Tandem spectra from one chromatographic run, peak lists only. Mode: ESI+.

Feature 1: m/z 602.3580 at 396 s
89.059	0.05
133.089	0.04
177.111	0.03
190.918	0.02
307.265	0.15
308.266	0.03
328.219	0.02
482.582	0.02
525.289	0.02
557.995	0.04
558.677	0.02
569.314	0.03
599.367	0.02
599.836	0.03
600.010	0.03
600.354	0.05
602.357	1.00

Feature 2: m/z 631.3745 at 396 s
89.061	0.05
133.083	0.02
158.964	0.03
213.183	0.02
226.955	0.02
287.147	0.02
307.263	0.04
308.260	0.03
363.254	0.02
371.158	0.03
437.231	0.02
587.346	0.07
588.353	0.03
627.890	0.08
628.396	0.07
628.886	0.03
629.365	0.03
629.701	0.02
631.372	1.00

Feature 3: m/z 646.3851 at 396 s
89.059	0.05
133.085	0.06
177.114	0.06
213.185	0.19
227.199	0.05
307.265	0.17
308.263	0.05
602.023	0.13
602.370	0.05
603.033	0.07
631.711	0.06
643.399	0.04
644.006	0.08
644.378	0.15
644.884	0.14
646.385	1.00

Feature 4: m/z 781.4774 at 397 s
307.265	0.05
715.454	0.03
715.945	0.02
777.961	0.02
779.456	0.10
781.484	1.00

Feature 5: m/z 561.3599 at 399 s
158.961	0.06
227.196	0.12
288.924	0.05
559.326	0.10
561.362	1.00

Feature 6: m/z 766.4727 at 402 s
133.086	0.02
307.267	0.06
368.884	0.02
700.431	0.15
700.934	0.17
701.430	0.06
764.108	0.02
766.468	1.00

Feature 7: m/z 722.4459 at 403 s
89.063	0.01
133.086	0.01
166.090	0.01
177.110	0.01
226.949	0.01
307.263	0.05
308.269	0.01
343.227	0.01
656.405	0.06
656.905	0.04
657.407	0.02
665.392	0.01
719.433	0.01
719.929	0.01
722.442	1.00

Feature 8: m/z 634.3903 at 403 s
89.060	0.01
133.087	0.01
307.264	0.05
308.266	0.01
568.853	0.01
577.342	0.01
631.379	0.01
631.885	0.01
634.390	1.00

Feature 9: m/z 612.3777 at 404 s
89.060	0.01
133.087	0.01
307.263	0.05
308.265	0.01
546.335	0.01
555.326	0.01
609.373	0.01
612.377	1.00

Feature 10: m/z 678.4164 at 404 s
89.057	0.01
133.084	0.01
177.113	0.01
307.262	0.06
308.271	0.01
343.221	0.01
371.162	0.01
480.238	0.01
505.263	0.01
532.302	0.01
546.337	0.01
590.363	0.01
590.861	0.01
612.378	0.09
612.880	0.06
613.377	0.02
621.370	0.01
621.869	0.01
657.384	0.01
675.410	0.01
675.917	0.01
676.431	0.01
678.415	1.00

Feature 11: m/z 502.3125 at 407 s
81.070	0.03
89.060	0.02
95.085	0.03
109.093	0.02
123.117	0.02
128.950	0.02
133.085	0.03
147.117	0.03
177.111	0.03
233.071	0.02
245.227	0.03
263.234	0.02
307.262	0.21
308.265	0.05
485.310	0.02
498.348	0.02
499.350	0.74
499.802	0.03
500.298	0.03
500.352	0.18
502.311	1.00

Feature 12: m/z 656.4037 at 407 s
133.086	0.02
155.101	0.01
307.263	0.06
308.266	0.03
309.271	0.01
590.364	0.04
590.859	0.02
653.409	0.01
653.897	0.01
654.393	0.01
656.403	1.00

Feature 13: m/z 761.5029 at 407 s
761.502	1.00

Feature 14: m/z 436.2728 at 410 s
89.059	0.09
128.952	0.05
307.267	0.05
375.199	0.06
436.273	1.00

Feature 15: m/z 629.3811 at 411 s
133.087	0.01
177.112	0.01
227.200	0.08
228.204	0.02
563.340	0.02
563.845	0.01
627.352	0.01
629.381	1.00

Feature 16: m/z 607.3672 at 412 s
227.201	0.09
228.204	0.02
307.260	0.01
308.265	0.01
541.328	0.01
541.827	0.01
604.360	0.01
607.367	1.00

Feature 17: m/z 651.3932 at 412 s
133.085	0.02
177.111	0.02
227.199	0.09
228.199	0.01
307.261	0.09
308.265	0.02
519.313	0.02
519.816	0.02
541.322	0.02
563.343	0.01
585.354	0.18
585.854	0.18
586.354	0.05
648.374	0.02
649.382	0.02
649.453	0.02
651.393	1.00

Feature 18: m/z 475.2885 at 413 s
89.059	0.01
133.086	0.01
227.201	0.27
228.204	0.05
472.279	0.01
472.783	0.01
475.287	1.00

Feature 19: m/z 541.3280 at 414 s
133.085	0.01
227.201	0.11
228.204	0.02
431.259	0.01
431.764	0.01
453.276	0.01
453.770	0.01
475.287	0.05
475.790	0.02
476.293	0.01
483.271	0.01
541.327	1.00

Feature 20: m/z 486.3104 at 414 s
89.060	0.03
133.085	0.03
227.201	1.00
228.204	0.19
333.188	0.05
377.215	0.03
453.275	0.10
453.777	0.03

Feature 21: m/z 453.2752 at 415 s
89.060	0.05
133.086	0.03
174.073	0.02
196.085	0.02
227.201	0.72
228.204	0.13
450.267	0.04
450.769	0.02
453.275	1.00

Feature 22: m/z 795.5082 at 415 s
795.509	1.00
795.886	0.01
795.983	0.01

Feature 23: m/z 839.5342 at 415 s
839.535	1.00

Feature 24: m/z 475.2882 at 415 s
85.101	0.01
89.059	0.05
95.087	0.01
97.097	0.01
117.090	0.01
133.088	0.02
153.068	0.01
174.074	0.01
196.089	0.01
227.201	0.50
228.204	0.11
229.208	0.02
233.068	0.01
243.122	0.01
277.095	0.01
472.280	0.02
472.777	0.01
473.351	0.03
475.288	1.00

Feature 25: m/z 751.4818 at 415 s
751.483	1.00
751.849	0.01
751.944	0.01

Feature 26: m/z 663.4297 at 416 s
463.252	0.01
663.431	1.00

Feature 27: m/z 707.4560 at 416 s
707.457	1.00
707.812	0.01
707.904	0.01

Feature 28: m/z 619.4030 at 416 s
419.226	0.01
619.404	1.00

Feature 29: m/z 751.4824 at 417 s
751.483	1.00

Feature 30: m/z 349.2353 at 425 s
349.181	0.12
349.235	1.00

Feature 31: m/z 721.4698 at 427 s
89.058	0.01
90.976	0.01
216.921	0.01
307.264	0.02
622.395	0.01
688.412	0.01
710.158	0.01
721.471	1.00

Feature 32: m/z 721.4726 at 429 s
145.088	0.04
307.261	0.09
310.925	0.04
718.430	0.04
718.751	0.05
719.434	0.10
721.473	1.00

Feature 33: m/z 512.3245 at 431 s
168.966	0.04
227.203	0.07
512.323	1.00

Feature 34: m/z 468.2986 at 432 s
89.063	0.05
128.956	0.04
140.064	0.04
465.291	0.03
468.298	1.00

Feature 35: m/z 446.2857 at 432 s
89.059	0.05
128.955	0.05
443.296	0.10
446.285	1.00

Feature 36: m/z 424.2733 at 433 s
128.954	0.14
158.963	0.17
424.273	1.00

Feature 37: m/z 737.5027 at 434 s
89.060	0.01
737.502	1.00

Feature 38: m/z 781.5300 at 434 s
276.229	0.13
277.234	0.04
304.235	0.02
310.928	0.02
738.097	0.05
738.443	0.03
749.435	0.01
778.497	0.02
781.529	1.00

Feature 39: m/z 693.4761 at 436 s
90.978	0.01
133.084	0.01
158.964	0.01
216.920	0.02
226.950	0.05
307.261	0.02
437.194	0.01
650.051	0.01
650.380	0.02
650.708	0.01
656.397	0.02
657.409	0.01
691.428	0.01
693.476	1.00

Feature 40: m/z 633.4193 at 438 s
90.976	0.03
158.963	0.03
226.950	0.09
232.911	0.03
630.034	0.03
631.380	0.03
633.418	1.00

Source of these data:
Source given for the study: Marine Sediment
MS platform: impact
Method: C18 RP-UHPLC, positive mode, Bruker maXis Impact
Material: marine reef sediment
Extract: 50% methanol
Dataset: SEED Sediment Samples Dec 2018
Accession: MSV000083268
